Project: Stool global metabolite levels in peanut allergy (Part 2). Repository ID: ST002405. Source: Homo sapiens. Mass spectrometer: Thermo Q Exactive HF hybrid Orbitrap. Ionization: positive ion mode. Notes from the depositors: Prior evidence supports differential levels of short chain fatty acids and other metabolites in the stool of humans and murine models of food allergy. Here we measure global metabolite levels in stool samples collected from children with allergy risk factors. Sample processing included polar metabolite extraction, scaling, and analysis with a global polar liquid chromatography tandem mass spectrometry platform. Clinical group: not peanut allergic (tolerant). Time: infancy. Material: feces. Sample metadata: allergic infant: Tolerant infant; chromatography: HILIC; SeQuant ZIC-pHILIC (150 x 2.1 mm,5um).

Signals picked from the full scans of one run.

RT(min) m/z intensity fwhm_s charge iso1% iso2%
15.84 73.085 1.3e5 24 - - -
15.84 77.942 1.2e5 10 - - -
15.84 77.778 1.2e5 28 - - -
15.86 104.147 3.8e5 4 - - -
15.86 72.045 3.0e5 5 - - -
15.86 107.879 1.1e5 14 - - -
15.88 131.064 6.9e5 9 - - -
15.88 184.473 1.9e5 13 - - -
15.92 153.100 8.9e5 11 - - -
15.92 131.135 7.9e5 7 - - -
15.92 104.119 4.1e5 9 - - -
15.92 89.108 4.0e5 6 - - -
15.92 114.079 1.2e5 9 - - -
15.95 130.790 3.0e5 15 - - -
15.95 169.098 2.3e5 4 - - -
15.95 72.045 1.5e5 5 - - -
15.95 131.366 1.3e5 14 - - -
15.97 100.076 3.4e5 50 - - -
15.97 137.984 2.3e5 8 - - -
15.97 105.043 1.4e5 12 - - -
15.99 104.072 3.2e5 6 - - -
15.99 88.076 1.6e5 30 - - -
15.99 121.786 1.2e5 9 - - -
16.01 75.101 2.6e5 5 - - -
16.01 168.946 2.3e5 8 - - -
16.01 130.763 2.2e5 5 - - -
16.01 309.164 2.1e5 27 - - -
16.01 122.097 1.8e5 5 - - -
16.01 171.149 1.4e5 15 - - -
16.01 113.108 1.2e5 25 - - -
16.03 131.152 1.4e5 19 - - -
16.03 122.007 1.1e5 14 - - -
16.03 162.929 1.0e5 14 - - -
16.05 105.105 4.1e5 6 - - -
16.05 72.045 1.3e5 5 - - -
16.05 202.227 1.1e5 5 - - -
16.07 212.094 5.6e5 16 - - -
16.07 86.097 2.7e5 19 - - -
16.07 309.167 1.6e5 17 - - -
16.07 146.981 1.3e5 8 - - -
16.07 180.159 1.3e5 14 - - -
16.07 122.071 1.2e5 6 - - -
16.07 331.146 1.1e5 23 - - -
16.09 354.287 1.2e5 29 - - -
16.11 164.067 2.4e5 11 - - -
16.14 176.148 2.8e5 17 - - -
16.14 234.078 2.6e5 27 - - -
16.14 161.129 2.4e5 14 - - -
16.14 103.124 1.5e5 10 - - -
16.16 104.072 5.6e5 11 - - -
16.16 152.129 2.3e5 12 - - -
16.16 122.097 1.9e5 28 - - -
16.18 163.133 2.8e5 17 - - -
16.20 131.092 4.8e5 6 - - -
16.20 153.100 1.3e5 8 - - -
16.20 177.088 1.2e5 11 - - -
16.22 144.983 3.9e5 12 - - -
16.22 234.076 2.1e5 30 - - -
16.22 103.124 1.6e5 33 - - -
16.24 168.947 2.2e5 29 - - -
16.24 171.113 1.4e5 17 - - -
16.24 166.108 1.3e5 10 - - -
16.26 164.068 2.6e5 11 - - -
16.26 137.985 2.1e5 17 - - -
16.26 159.150 1.9e5 24 - - -
16.28 121.041 2.3e5 18 - - -
16.28 138.063 1.5e5 14 - - -
16.31 97.992 3.2e5 50 - - -
16.31 131.146 3.1e5 5 - - -
16.31 161.129 1.0e5 9 - - -
16.33 121.089 1.9e5 9 - - -
16.35 169.098 3.1e5 49 - - -
16.35 128.107 1.7e5 47 - - -
16.35 74.061 1.2e5 47 - - -
16.37 83.061 5.3e5 49 - - -
16.37 116.071 3.3e5 59 1 5 -
16.37 86.097 2.1e5 13 - - -
16.39 138.062 4.1e5 14 - - -
16.39 164.067 2.9e5 14 1 14 12
16.39 122.071 2.5e5 23 - - -
16.39 120.973 1.0e5 6 - - -
16.41 131.091 3.7e5 8 - - -
16.41 121.041 3.6e5 10 - - -
16.41 204.153 3.5e5 19 - - -
16.41 106.087 1.1e5 10 - - -
16.43 104.071 7.8e5 13 - - -
16.45 138.120 4.2e5 11 - - -
16.45 121.089 3.8e5 10 - - -
16.45 131.145 2.7e5 8 - - -
16.45 146.981 1.9e5 27 - - -
16.45 122.082 1.6e5 28 - - -
16.45 266.116 1.5e5 42 - - -
16.45 104.126 1.2e5 10 - - -
16.45 114.128 1.1e5 24 - - -
16.47 90.056 2.8e5 40 - - -
16.47 137.985 1.9e5 6 - - -
16.47 93.070 1.6e5 6 - - -
16.50 118.087 4.5e5 63 - - -
16.52 138.120 3.0e5 5 - - -
16.52 152.129 1.9e5 28 - - -
